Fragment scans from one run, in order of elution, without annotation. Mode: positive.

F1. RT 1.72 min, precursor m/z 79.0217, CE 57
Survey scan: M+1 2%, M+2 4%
(63.998,1000)
(79.022,930)
(61.011,221)
(62.019,72)
(62.990,41)

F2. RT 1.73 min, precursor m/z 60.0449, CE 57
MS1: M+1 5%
(60.045,1000)
(60.081,273)

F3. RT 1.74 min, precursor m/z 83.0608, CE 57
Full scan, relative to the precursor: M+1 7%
(83.061,1000)
(56.050,105)
(55.055,7)

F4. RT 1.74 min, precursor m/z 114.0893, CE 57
(86.072,1000)
(72.045,173)
(104.082,160)

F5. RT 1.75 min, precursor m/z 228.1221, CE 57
(114.066,1000)
(115.070,718)

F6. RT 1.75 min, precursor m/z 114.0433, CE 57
(86.072,1000)
(72.045,190)
(104.082,137)
(68.970,56)

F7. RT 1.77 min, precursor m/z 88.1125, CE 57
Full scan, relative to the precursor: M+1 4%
(88.113,1000)
(70.066,66)
(57.045,49)
(60.081,26)
(71.061,23)

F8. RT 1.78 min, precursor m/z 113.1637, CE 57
(86.072,1000)
(96.008,882)
(70.029,870)
(99.006,682)
(78.966,674)
(60.992,578)

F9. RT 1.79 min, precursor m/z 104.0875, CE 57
(60.081,1000)
(58.066,220)
(59.074,54)

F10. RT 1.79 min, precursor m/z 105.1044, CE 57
(61.085,1000)
(60.081,689)
(59.069,188)
(58.066,133)

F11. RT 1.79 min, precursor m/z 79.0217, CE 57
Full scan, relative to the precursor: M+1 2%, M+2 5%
(63.998,1000)
(79.022,935)
(61.011,218)
(62.019,72)
(62.991,34)

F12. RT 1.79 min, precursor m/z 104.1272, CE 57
(60.081,1000)
(58.066,244)
(59.073,45)

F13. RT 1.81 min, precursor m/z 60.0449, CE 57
(60.045,1000)
(60.081,191)

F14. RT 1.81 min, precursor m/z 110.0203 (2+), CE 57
(87.005,1000)
(113.964,310)
(131.975,276)
(72.938,195)
(65.040,174)
(77.357,148)
(69.045,145)
(203.216,137)
(52.013,137)
(217.337,137)

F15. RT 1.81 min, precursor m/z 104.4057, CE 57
(60.081,1000)
(58.066,225)
(59.074,47)

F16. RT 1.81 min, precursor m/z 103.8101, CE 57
(60.081,1000)
(58.066,220)
(59.073,44)

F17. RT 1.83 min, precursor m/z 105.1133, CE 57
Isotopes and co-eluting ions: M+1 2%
(105.111,1000)
(61.085,222)
(60.081,141)
(59.069,51)
(58.066,33)

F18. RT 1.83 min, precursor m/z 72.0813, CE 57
(72.081,1000)
(55.055,122)
(57.058,50)
(56.050,13)
(53.039,5)

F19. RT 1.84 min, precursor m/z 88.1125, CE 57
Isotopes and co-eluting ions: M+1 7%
(88.113,1000)
(70.066,61)
(71.061,58)
(60.081,23)
(84.980,23)
(74.104,16)
(74.873,16)

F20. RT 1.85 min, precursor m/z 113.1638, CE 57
(96.045,1000)
(104.923,720)
(70.066,699)
(99.978,664)
(55.981,624)

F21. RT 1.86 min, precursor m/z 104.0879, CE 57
(60.081,1000)
(58.066,191)
(59.074,42)

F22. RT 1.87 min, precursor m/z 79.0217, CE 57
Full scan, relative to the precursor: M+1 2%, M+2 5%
(63.998,1000)
(79.022,968)
(61.011,234)
(62.019,66)
(62.990,38)

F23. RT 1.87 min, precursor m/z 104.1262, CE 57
(60.081,1000)
(58.066,201)
(59.074,57)

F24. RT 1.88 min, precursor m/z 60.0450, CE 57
(60.045,1000)
(60.064,366)

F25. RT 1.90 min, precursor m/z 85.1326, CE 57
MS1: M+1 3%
(68.050,1000)
(65.076,552)

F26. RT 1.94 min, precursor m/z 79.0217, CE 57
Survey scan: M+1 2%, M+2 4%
(63.998,1000)
(79.022,942)
(61.011,224)
(62.019,70)
(62.990,36)

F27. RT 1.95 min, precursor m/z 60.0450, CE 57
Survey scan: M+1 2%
(60.045,1000)
(60.064,668)
(60.058,221)

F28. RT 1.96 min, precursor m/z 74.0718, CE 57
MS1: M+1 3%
(57.045,1000)
(74.072,349)

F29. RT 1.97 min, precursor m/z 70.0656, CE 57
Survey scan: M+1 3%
(70.066,1000)
(68.050,22)

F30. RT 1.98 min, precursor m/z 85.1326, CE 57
(68.130,1000)
(66.116,995)
(85.133,448)

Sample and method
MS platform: Thermo Q Exactive HF hybrid Orbitrap
This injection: run type: medium control; treatment: vehicle (DMSO); medium: Brain Heart Infusion; dose: 20 µM; material: bacterial growth medium; factor: DMSO5
Project: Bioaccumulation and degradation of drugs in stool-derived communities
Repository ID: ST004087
